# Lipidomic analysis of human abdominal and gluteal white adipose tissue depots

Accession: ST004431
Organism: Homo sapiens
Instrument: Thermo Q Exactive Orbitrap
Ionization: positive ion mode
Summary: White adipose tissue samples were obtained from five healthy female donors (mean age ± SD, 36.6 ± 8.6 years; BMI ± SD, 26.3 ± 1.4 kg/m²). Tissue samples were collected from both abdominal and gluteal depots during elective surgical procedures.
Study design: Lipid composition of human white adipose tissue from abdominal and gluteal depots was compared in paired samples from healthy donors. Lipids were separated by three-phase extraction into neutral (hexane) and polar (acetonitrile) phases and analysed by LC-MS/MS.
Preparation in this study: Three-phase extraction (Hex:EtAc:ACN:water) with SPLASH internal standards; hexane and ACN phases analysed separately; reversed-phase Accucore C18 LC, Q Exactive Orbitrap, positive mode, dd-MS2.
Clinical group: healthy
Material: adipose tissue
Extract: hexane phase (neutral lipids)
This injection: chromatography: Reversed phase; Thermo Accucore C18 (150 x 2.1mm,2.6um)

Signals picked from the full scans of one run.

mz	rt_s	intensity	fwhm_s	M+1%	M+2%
658.5114	740	3.2e5	51	-	-
574.5417	740	1.8e5	13	-	-
647.4652	740	1.6e5	13	-	-
621.4503	740	1.4e5	24	-	-
411.1198	740	8.9e4	155	-	-
255.1960	740	8.2e4	72	-	-
328.3580	740	7.8e4	150	-	-
671.4869	743	2.6e5	11	-	-
939.7639	743	2.5e5	13	-	-
524.5416	743	2.0e5	11	-	-
372.1366	743	1.1e5	260	-	-
550.5572	745	4.2e5	11	-	-
934.8093	745	2.9e5	11	-	-
545.5096	748	5.5e5	11	-	-
652.5526	748	4.8e5	46	49	-
657.5088	748	2.8e5	35	-	-
577.4825	748	2.0e5	16	-	-
908.7916	748	1.6e5	30	74	-
352.2466	748	1.3e5	311	-	-
699.5976	748	7.6e4	22	-	-
325.2014	748	7.5e4	27	-	-
302.2332	748	6.7e4	19	-	-
662.5735	751	4.2e5	13	47	-
667.5298	751	2.7e5	16	-	-
703.5467	751	9.0e4	30	-	-
488.3595	756	8.6e4	153	-	-
544.4251	756	7.3e4	69	-	-
504.8613	756	7.0e4	24	-	-
456.1415	756	6.4e4	24	-	-
624.5578	759	4.8e5	16	47	-
711.5977	759	7.9e4	115	-	-
395.2888	759	7.6e4	32	-	-
439.8170	759	7.5e4	19	-	-
479.2628	759	7.5e4	142	-	-
393.2991	761	5.1e5	179	-	-
769.5968	761	5.0e5	35	51	-
529.4630	761	3.7e5	11	-	-
629.5136	761	3.7e5	16	43	-
597.4870	761	3.6e5	11	-	-
785.5699	761	1.2e5	19	-	-
